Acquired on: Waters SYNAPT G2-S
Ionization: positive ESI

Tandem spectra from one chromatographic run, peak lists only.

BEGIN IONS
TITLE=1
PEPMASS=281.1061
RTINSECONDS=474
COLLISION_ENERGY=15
178.0436 100
151.0335 18
127.0306 17
127.0340 16
237.1182 12
179.0446 8
125.0173 7
126.0233 5
100.0025 4
151.0274 4
180.0422 4
152.0341 3
248.0841 3
161.0179 3
119.0605 3
194.0387 3
179.0507 3
134.0700 2
END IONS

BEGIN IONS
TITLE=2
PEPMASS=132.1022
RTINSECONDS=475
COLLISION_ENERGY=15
132.1018 100
115.0943 96
114.0926 48
END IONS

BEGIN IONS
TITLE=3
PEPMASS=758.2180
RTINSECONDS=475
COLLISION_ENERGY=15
281.0511 100
341.0177 48
282.0533 25
221.0841 24
326.9658 22
342.0163 21
184.0741 18
355.0681 16
147.0652 16
207.0332 16
266.9973 14
758.2202 13
503.1052 12
429.0832 9
283.0466 8
415.0350 8
504.1107 7
148.0670 7
END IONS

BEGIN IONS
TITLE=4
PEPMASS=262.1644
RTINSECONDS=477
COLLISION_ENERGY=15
122.0719 100
262.1658 57
144.1011 42
144.0507 23
185.2370 18
144.0465 18
111.8606 13
235.1052 8
239.2875 8
144.1062 8
113.0286 8
174.9405 8
124.0855 7
194.1905 6
145.0516 6
204.1210 6
233.0200 6
209.8023 6
END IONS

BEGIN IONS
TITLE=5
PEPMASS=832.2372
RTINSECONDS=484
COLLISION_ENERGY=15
355.0691 100
281.0510 86
341.0179 44
356.0714 39
207.0340 30
221.0811 29
332.9560 25
266.9969 22
185.9587 19
457.9685 18
221.0864 18
400.9812 17
282.0547 14
147.0658 13
832.2288 13
342.0237 13
147.0699 12
430.0945 11
END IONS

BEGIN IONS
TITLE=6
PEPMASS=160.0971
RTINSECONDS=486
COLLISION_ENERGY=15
160.0981 100
149.0197 11
100.0745 9
143.0493 8
147.0450 7
145.1820 6
132.9512 5
143.8898 5
135.9987 5
END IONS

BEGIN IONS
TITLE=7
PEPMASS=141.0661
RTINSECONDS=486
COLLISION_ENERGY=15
129.0793 100
113.0293 83
108.0156 64
108.8821 34
123.0544 34
END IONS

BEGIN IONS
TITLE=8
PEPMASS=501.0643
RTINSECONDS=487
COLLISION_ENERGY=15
126.0228 100
108.0133 10
128.0179 5
284.0269 3
127.0242 2
234.1481 2
END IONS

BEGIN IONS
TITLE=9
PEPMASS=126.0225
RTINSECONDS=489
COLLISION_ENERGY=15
126.0225 100
109.9909 48
108.0115 26
108.9808 25
106.8602 21
124.0949 17
110.0076 14
END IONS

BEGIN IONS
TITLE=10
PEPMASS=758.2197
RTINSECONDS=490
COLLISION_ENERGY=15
281.0517 100
184.0734 47
341.0172 42
221.0844 24
282.0499 22
326.9650 18
147.0681 17
149.0442 17
207.0318 16
415.0370 15
342.0196 14
355.0684 13
503.1044 12
283.0493 12
758.2136 11
324.9832 9
327.9684 8
504.1114 8
END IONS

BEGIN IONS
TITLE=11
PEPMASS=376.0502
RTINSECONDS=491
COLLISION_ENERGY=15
126.0231 100
164.0203 21
213.1266 18
254.1639 16
128.0196 15
206.0302 15
250.0879 15
127.0226 15
133.1012 14
108.0156 12
212.1689 12
323.9861 12
160.1202 11
315.6832 11
245.0826 11
361.1381 10
179.0467 9
179.0858 9
END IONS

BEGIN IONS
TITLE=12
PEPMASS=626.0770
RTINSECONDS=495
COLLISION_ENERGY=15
126.0223 100
251.0369 18
127.0249 4
108.0117 4
128.0181 4
END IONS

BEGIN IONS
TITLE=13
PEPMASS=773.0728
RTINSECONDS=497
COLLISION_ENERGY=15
148.0040 100
273.0171 46
398.0318 44
523.0424 12
273.0089 7
523.0550 6
275.0120 5
274.0178 5
524.0439 4
400.0322 4
399.0392 3
149.0060 3
150.0010 3
525.0425 2
400.0225 2
END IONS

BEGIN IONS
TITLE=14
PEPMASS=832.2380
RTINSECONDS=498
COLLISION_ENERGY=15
355.0692 100
281.0493 59
356.0692 45
221.0842 45
341.0161 32
266.9974 25
357.0668 18
147.0652 17
207.0325 15
416.0330 14
415.0349 12
326.9656 10
282.0499 10
207.0378 9
208.0306 9
400.9895 9
832.2357 8
429.0866 8
END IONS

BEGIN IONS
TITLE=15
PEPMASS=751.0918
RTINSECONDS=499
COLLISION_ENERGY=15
126.0226 100
251.0339 67
251.0394 23
376.0480 18
127.0241 12
128.0187 11
253.0342 8
108.0106 6
269.1834 6
303.7500 6
479.1100 5
389.1990 5
252.0354 4
501.0636 4
311.9753 4
377.0555 4
748.2618 4
441.7336 3
END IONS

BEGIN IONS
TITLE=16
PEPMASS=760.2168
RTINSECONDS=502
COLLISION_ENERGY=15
281.0506 100
282.0522 40
283.0510 30
341.0185 28
221.0856 28
342.0192 25
343.0156 24
207.0327 20
184.0742 20
760.2202 15
147.0668 14
126.0215 14
283.0454 13
149.0439 13
356.0675 12
505.1041 11
355.0727 11
266.9995 11
END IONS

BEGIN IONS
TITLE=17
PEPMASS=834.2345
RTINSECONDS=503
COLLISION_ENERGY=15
355.0686 100
281.0509 100
356.0713 67
221.0862 46
282.0549 44
341.0181 37
266.9966 37
283.0507 28
357.0621 27
208.0324 25
147.0645 19
343.0154 19
357.0706 18
332.9558 16
267.9995 15
417.0288 14
358.0649 14
429.0878 14
END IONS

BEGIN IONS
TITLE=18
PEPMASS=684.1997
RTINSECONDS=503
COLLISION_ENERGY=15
341.0161 100
429.0898 46
207.0321 39
221.0842 37
355.0680 34
342.0174 30
400.9828 25
208.0335 23
267.0036 23
281.0507 21
266.9972 19
185.9608 16
430.0901 14
225.0429 14
684.2006 13
324.9862 12
147.0643 12
223.0811 11
END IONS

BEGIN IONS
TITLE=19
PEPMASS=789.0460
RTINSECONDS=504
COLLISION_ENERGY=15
163.9789 100
288.9894 60
414.0013 49
184.0774 41
415.9975 23
184.0719 22
539.0251 22
185.0771 22
539.0124 21
165.9759 15
288.9989 14
185.9605 12
125.0004 10
424.3448 9
519.4450 9
603.5290 9
348.9319 9
480.5014 8
END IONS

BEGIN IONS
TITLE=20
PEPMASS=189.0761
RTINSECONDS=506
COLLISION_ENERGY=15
162.0897 100
119.0731 63
151.0717 55
177.1160 37
149.0462 32
105.1412 31
120.0784 30
165.0739 28
176.1062 28
129.8334 27
170.9553 27
131.0751 25
146.0859 21
END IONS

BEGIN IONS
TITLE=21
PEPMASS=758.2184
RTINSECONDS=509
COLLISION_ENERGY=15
281.0504 100
341.0175 55
147.0654 26
355.0697 26
207.0321 24
221.0838 22
282.0492 21
342.0173 19
415.0385 17
503.1047 17
343.0159 16
221.0894 15
184.0736 14
416.0347 11
758.2201 10
326.9602 10
429.0839 10
149.0457 9
END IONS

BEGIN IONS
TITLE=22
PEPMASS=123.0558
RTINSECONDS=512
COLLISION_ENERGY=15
106.0669 100
100.0765 76
END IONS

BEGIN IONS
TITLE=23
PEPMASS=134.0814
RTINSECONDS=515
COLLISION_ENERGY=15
131.6254 100
116.0717 89
108.0656 58
END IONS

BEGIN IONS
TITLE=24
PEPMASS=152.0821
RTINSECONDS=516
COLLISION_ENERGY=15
136.0145 100
137.1122 55
107.0602 25
144.2622 23
END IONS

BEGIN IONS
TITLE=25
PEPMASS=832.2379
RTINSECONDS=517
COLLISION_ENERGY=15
355.0691 100
281.0505 62
221.0852 38
356.0696 27
341.0154 26
266.9995 25
207.0351 21
147.0671 19
282.0519 16
832.2410 12
357.0677 12
326.9637 11
400.9849 10
415.0311 10
429.0911 9
149.0455 9
267.9998 8
356.0761 8
END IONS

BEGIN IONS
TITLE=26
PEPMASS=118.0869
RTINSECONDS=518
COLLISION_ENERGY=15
118.0864 100
110.3113 15
END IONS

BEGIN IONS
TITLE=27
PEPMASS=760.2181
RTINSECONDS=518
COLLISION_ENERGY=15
281.0498 100
283.0496 37
282.0498 36
221.0830 31
341.0176 30
326.9675 26
430.0908 26
147.0659 23
282.0564 20
355.0674 18
268.0007 14
222.0869 14
504.1069 13
184.0726 13
327.9664 13
357.0699 12
342.0253 12
207.0344 12
END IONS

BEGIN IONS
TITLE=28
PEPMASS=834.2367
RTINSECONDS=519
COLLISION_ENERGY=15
355.0704 100
281.0500 98
221.0852 84
357.0669 81
222.0828 39
356.0735 39
341.0160 38
356.0646 31
207.0344 28
283.0525 26
282.0516 23
282.0453 19
343.0139 19
834.2430 19
266.9981 18
207.0295 15
342.0162 15
416.0337 15
END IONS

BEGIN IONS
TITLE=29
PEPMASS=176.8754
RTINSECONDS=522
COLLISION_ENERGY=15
164.9345 100
133.0609 89
106.0529 87
128.0552 85
165.0940 68
107.0727 68
149.0836 64
165.0663 62
149.0969 60
136.0876 57
117.1028 51
135.0906 51
158.1201 49
110.0809 44
125.1079 40
164.0705 40
143.1190 38
120.9008 35
END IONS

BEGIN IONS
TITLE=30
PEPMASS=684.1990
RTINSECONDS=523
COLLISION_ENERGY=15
341.0164 100
221.0854 46
355.0689 32
266.9977 27
342.0175 24
207.0321 24
429.0815 16
147.0671 16
430.0872 14
429.0915 13
176.8760 12
281.0511 12
149.0455 9
356.0704 9
343.0188 8
684.2082 8
357.0670 8
400.9857 7
END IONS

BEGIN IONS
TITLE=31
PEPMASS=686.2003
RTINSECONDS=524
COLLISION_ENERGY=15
341.0167 100
342.0180 86
431.0893 63
343.0129 53
355.0677 47
356.0710 39
343.0211 33
281.0491 31
430.0873 27
221.0856 24
207.0316 23
208.0325 20
686.2040 19
344.0145 17
429.0881 17
222.0864 16
268.9973 16
176.8735 15
END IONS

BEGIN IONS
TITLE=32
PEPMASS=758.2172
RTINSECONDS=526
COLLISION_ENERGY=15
281.0514 100
341.0170 45
282.0499 30
221.0842 21
147.0645 19
207.0317 19
429.0873 18
267.0005 13
326.9671 12
355.0695 10
149.0455 10
416.0361 10
415.0362 10
184.0733 9
342.0161 9
283.0485 9
758.2198 8
503.1062 8
END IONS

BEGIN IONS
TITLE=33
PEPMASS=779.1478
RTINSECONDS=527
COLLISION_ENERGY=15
779.1502 100
176.8746 35
592.6057 15
184.0726 13
178.8743 10
177.8787 7
358.8086 7
610.6254 6
592.5945 6
456.6931 6
676.3353 5
390.7224 4
766.5908 4
286.8885 4
533.4492 4
684.5823 4
179.0438 4
256.1329 4
END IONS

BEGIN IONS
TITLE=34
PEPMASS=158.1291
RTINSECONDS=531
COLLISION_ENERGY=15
100.0762 100
115.0342 29
158.1326 28
111.0554 26
END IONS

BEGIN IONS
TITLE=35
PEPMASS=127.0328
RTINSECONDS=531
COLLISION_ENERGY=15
127.0346 100
END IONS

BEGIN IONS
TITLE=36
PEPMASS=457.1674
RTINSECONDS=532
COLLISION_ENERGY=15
184.0904 100
186.1062 40
127.0329 29
185.0971 23
230.0956 19
310.1155 17
113.1077 12
326.1103 10
185.0897 4
187.1086 4
126.0239 4
125.0179 4
339.0214 3
370.0960 2
199.1145 2
231.0980 2
END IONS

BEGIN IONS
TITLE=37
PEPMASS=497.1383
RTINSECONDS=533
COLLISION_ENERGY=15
268.0505 100
164.9878 26
186.1064 25
180.9832 17
270.0482 13
269.0557 9
127.0333 9
224.0611 8
194.0165 5
269.0480 5
166.9837 4
208.9766 3
306.9841 3
209.0166 3
165.9892 3
196.0132 2
209.0368 2
166.9897 2
END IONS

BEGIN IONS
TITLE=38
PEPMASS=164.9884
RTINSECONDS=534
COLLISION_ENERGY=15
132.0594 100
137.0185 93
123.0943 87
111.0807 63
132.9969 57
END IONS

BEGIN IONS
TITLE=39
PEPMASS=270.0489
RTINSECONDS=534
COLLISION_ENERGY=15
137.1081 100
209.1270 75
139.0513 72
143.1073 72
184.0153 70
180.0991 66
166.9871 60
228.1683 58
155.1374 55
165.9313 55
161.0696 47
114.0665 45
263.2891 43
134.1194 42
210.1094 40
238.9334 40
224.9166 34
220.1429 30
END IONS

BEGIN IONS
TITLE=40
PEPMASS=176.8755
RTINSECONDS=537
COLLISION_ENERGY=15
176.8732 100
138.9934 84
118.9789 75
113.0722 70
152.1396 66
149.1888 61
139.1608 59
110.0874 57
137.9527 57
124.0191 50
138.0999 50
165.8432 45
102.0801 41
156.1078 39
129.9780 38
148.0742 38
162.0897 38
158.1165 36
END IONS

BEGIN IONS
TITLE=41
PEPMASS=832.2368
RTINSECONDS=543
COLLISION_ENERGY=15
355.0695 100
281.0507 66
221.0846 43
267.0003 37
147.0650 26
356.0709 24
341.0185 21
207.0334 18
282.0496 14
357.0664 13
326.9647 11
400.9840 11
222.0845 10
415.0360 9
343.0137 9
832.2480 9
283.0451 8
223.0817 7
END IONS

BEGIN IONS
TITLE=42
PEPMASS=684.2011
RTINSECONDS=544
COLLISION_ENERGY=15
341.0181 100
355.0709 47
221.0829 37
429.0866 33
266.9995 29
207.0329 27
281.0502 24
342.0123 22
430.0884 20
147.0656 19
342.0235 18
149.0443 17
324.9846 15
684.1948 13
343.0162 12
176.8785 11
222.0872 9
343.0072 9
END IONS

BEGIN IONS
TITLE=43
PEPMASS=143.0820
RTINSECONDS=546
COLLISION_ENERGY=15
143.0809 100
143.0845 39
128.0715 15
101.9810 14
100.0763 13
132.0679 11
END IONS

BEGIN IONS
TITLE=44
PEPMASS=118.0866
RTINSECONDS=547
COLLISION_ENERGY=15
118.0882 100
END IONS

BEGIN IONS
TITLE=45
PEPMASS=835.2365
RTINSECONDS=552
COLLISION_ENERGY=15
355.0705 100
221.0833 91
357.0713 77
266.9983 69
283.0453 46
356.0658 39
281.0508 39
282.0513 37
835.2382 35
356.0744 35
176.8763 32
147.0688 29
341.0193 28
343.0132 26
327.9678 23
222.0883 20
358.0582 19
417.0302 19
END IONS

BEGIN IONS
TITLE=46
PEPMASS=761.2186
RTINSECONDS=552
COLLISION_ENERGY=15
281.0525 100
282.0514 80
283.0482 57
342.0168 56
147.0655 46
341.0171 36
207.0313 34
344.0126 34
283.0553 29
208.0344 28
343.0188 27
761.2179 26
184.0728 26
221.0844 25
355.0699 24
223.0818 24
431.0853 21
505.1042 20
END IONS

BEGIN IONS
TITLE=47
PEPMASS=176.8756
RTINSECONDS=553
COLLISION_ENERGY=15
131.0838 100
136.8195 92
164.0966 79
100.0763 60
101.0362 60
137.0714 57
164.9829 57
159.9572 55
170.9795 55
135.0897 49
140.0290 45
169.1546 45
147.0785 42
131.0637 40
142.0140 38
173.9051 36
133.0875 34
164.9684 34
END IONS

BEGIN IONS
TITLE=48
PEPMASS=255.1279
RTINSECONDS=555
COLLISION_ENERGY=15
151.0326 100
179.0272 88
152.0359 32
122.0603 30
180.0332 29
152.0261 24
172.1089 22
181.0243 22
110.0732 20
167.0689 20
185.0871 20
102.0037 20
165.0526 19
222.1457 19
255.1265 19
152.1088 18
159.1190 16
118.0550 14
END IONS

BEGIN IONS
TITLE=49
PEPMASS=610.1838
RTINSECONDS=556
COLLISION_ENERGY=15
266.9984 100
281.0521 55
355.0709 45
221.0835 42
176.8758 33
355.0637 32
356.0717 25
356.0657 18
400.9880 17
282.0513 17
222.0883 16
326.9655 15
357.0661 15
401.9777 13
147.0673 13
610.1780 12
283.0500 12
207.0292 11
END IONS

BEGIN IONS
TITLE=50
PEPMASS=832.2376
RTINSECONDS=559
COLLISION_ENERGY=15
355.0689 100
281.0510 74
221.0845 45
356.0697 23
832.2388 22
147.0668 22
341.0156 21
267.0017 21
282.0509 21
207.0316 17
222.0850 16
415.0356 14
266.9942 13
429.0913 12
267.9994 10
342.0191 10
149.0442 9
357.0621 9
END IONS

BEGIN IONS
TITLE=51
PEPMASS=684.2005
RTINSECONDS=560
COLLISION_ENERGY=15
341.0170 100
429.0858 59
267.0001 36
281.0498 31
355.0706 31
221.0842 30
342.0209 27
207.0298 19
356.0744 18
400.9865 16
357.0604 14
147.0650 13
222.0852 13
324.9853 13
343.0154 13
430.0831 12
282.0521 12
430.0931 12
END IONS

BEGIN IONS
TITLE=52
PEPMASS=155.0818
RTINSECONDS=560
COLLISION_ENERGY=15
155.0827 100
110.0845 74
143.0695 23
140.1022 22
111.0531 19
130.0629 15
127.0509 14
END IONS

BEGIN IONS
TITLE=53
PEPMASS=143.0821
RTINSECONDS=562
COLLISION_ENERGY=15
143.0833 100
102.9421 37
100.0750 16
128.0707 14
END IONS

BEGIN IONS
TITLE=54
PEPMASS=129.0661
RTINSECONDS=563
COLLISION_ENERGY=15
100.0392 100
END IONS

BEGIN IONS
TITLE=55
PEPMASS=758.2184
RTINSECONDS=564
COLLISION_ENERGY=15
281.0505 100
341.0175 51
221.0840 28
282.0522 21
355.0696 19
415.0339 18
147.0669 18
429.0870 14
503.1022 14
326.9640 13
207.0322 13
266.9965 12
758.2241 12
184.0739 11
343.0146 10
283.0471 10
342.0158 9
282.0455 8
END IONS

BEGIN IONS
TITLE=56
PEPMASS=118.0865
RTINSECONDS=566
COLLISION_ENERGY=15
118.0889 100
114.1440 66
105.6079 58
105.6213 37
END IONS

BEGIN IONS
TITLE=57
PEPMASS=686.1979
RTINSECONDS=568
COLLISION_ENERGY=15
341.0199 100
342.0184 77
343.0142 62
431.0827 53
221.0852 44
429.0866 40
355.0689 39
357.0672 37
147.0658 37
343.0226 37
686.1954 35
401.9863 32
341.0097 29
432.0873 27
223.0772 25
281.0512 25
430.0898 24
283.0464 23
END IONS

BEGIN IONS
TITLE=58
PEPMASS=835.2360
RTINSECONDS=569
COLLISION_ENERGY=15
221.0854 100
282.0512 93
355.0676 89
281.0500 82
266.9988 66
356.0719 61
283.0452 51
357.0709 50
835.2476 45
147.0684 43
283.0544 42
357.0627 41
184.0744 41
417.0313 39
358.0664 32
223.0809 30
284.0482 29
222.0849 29
END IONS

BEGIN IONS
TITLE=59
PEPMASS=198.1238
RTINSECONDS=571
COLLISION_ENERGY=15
138.9510 100
154.1346 69
111.0631 64
184.0111 43
156.0837 40
121.0379 38
169.0562 37
108.0826 35
111.0568 31
180.0992 29
157.0396 27
125.0157 27
103.1188 26
120.0827 26
140.9464 25
153.0572 25
115.0557 23
157.9583 22
END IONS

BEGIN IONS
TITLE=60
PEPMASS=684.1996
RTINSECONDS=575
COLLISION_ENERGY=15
341.0157 100
221.0849 47
429.0878 37
207.0323 35
266.9989 35
342.0179 33
343.0168 28
355.0703 25
400.9830 23
147.0658 22
281.0553 19
281.0480 19
430.0910 16
324.9843 15
431.0814 10
684.2020 9
355.0627 8
149.0445 8
END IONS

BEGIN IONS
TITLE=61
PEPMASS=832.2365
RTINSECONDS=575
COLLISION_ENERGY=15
355.0683 100
281.0495 50
221.0837 35
341.0165 30
266.9987 28
356.0683 25
282.0519 20
207.0334 14
832.2346 14
357.0625 13
400.9841 12
326.9667 11
147.0663 10
429.0931 9
415.0379 8
222.0863 8
342.0186 7
417.0327 7
END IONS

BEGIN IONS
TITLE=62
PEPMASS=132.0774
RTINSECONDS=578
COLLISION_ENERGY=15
108.8897 100
120.9831 53
129.0121 44
113.8633 39
END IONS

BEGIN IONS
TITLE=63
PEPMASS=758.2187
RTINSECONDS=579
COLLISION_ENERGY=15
281.0512 100
341.0181 45
221.0856 31
147.0659 29
282.0501 23
283.0500 20
207.0319 17
503.1092 14
342.0179 14
429.0888 14
355.0687 14
266.9975 13
326.9650 12
149.0447 8
343.0118 8
324.9844 7
415.0406 7
758.2198 6
END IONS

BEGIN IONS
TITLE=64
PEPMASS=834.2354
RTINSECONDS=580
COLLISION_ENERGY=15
356.0704 100
281.0513 97
355.0677 94
266.9975 82
357.0652 80
355.0750 52
207.0340 47
283.0480 43
221.0873 43
147.0668 43
282.0536 41
221.0811 33
341.0163 31
267.0040 24
268.0013 24
149.0433 23
534.9689 21
326.9665 20
END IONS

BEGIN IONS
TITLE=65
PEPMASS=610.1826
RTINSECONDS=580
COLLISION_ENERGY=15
355.0713 100
281.0504 95
267.0001 91
221.0851 76
147.0638 45
400.9904 34
356.0725 27
260.1230 24
326.9671 23
267.9975 23
467.2508 23
336.1747 17
591.8348 17
356.0641 15
415.0368 15
221.8702 14
252.9633 14
194.0934 13
END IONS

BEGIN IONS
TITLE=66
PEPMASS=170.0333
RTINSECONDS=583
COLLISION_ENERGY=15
163.1189 100
123.0637 38
135.0550 32
128.0693 25
END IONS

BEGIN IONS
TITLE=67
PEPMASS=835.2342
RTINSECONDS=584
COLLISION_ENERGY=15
355.0709 100
221.0865 79
207.0358 62
357.0669 56
281.0526 48
343.0142 47
283.0479 44
282.0476 43
267.0001 40
356.0706 37
326.9651 32
223.0816 31
222.0866 22
835.2433 22
415.0363 19
341.0183 19
208.0350 19
575.4957 17
END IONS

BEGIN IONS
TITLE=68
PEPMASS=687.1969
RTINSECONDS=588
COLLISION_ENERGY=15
147.0660 100
342.0183 95
344.0161 91
341.0214 84
221.0851 82
343.0110 77
207.0307 75
223.0820 71
282.0542 69
431.0823 59
355.0733 54
266.9998 52
402.9781 50
268.0004 49
149.0453 43
432.0916 41
343.0182 39
431.0928 38
END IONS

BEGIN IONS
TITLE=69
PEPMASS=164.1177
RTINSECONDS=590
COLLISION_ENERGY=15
104.0428 100
103.0952 66
102.0907 52
103.0398 34
125.9655 27
113.0358 16
118.8907 14
104.0984 11
END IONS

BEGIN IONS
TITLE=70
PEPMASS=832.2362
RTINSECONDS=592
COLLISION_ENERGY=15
355.0684 100
281.0505 70
221.0835 45
266.9990 40
356.0694 32
341.0175 27
282.0517 19
207.0311 19
283.0474 13
326.9642 13
342.0160 12
357.0656 12
832.2339 10
356.0786 8
147.0670 8
429.0860 8
503.1076 8
400.9803 7
END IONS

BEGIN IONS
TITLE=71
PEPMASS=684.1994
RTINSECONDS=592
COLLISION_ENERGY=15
341.0165 100
221.0842 45
355.0698 40
207.0322 38
429.0878 37
266.9976 28
342.0180 27
147.0669 19
430.0886 19
281.0484 18
356.0706 17
324.9862 12
431.0854 11
208.0338 10
343.0079 10
343.0186 9
149.0458 8
684.1981 7
END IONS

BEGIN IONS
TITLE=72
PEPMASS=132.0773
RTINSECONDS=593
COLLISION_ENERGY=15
132.0775 100
120.0182 28
110.9128 27
116.0858 19
128.1283 19
103.8877 18
101.0275 18
115.8465 15
104.1090 13
114.0685 10
END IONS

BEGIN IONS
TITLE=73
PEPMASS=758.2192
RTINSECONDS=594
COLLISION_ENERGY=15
281.0512 100
341.0170 39
221.0844 32
207.0324 26
147.0663 20
326.9663 18
342.0173 18
429.0870 18
282.0537 18
355.0708 17
283.0468 15
503.1054 14
282.0469 12
266.9992 11
415.0391 9
343.0154 9
324.9846 9
356.0693 8
END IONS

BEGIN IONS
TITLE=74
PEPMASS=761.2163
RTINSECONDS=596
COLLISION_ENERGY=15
281.0526 100
283.0484 79
147.0667 74
282.0500 61
341.0186 58
417.0314 37
283.0409 35
342.0143 30
207.0320 26
148.0680 24
431.0834 24
343.0139 23
209.0320 22
221.0868 21
433.0831 20
328.9662 20
266.9966 19
356.0720 19
END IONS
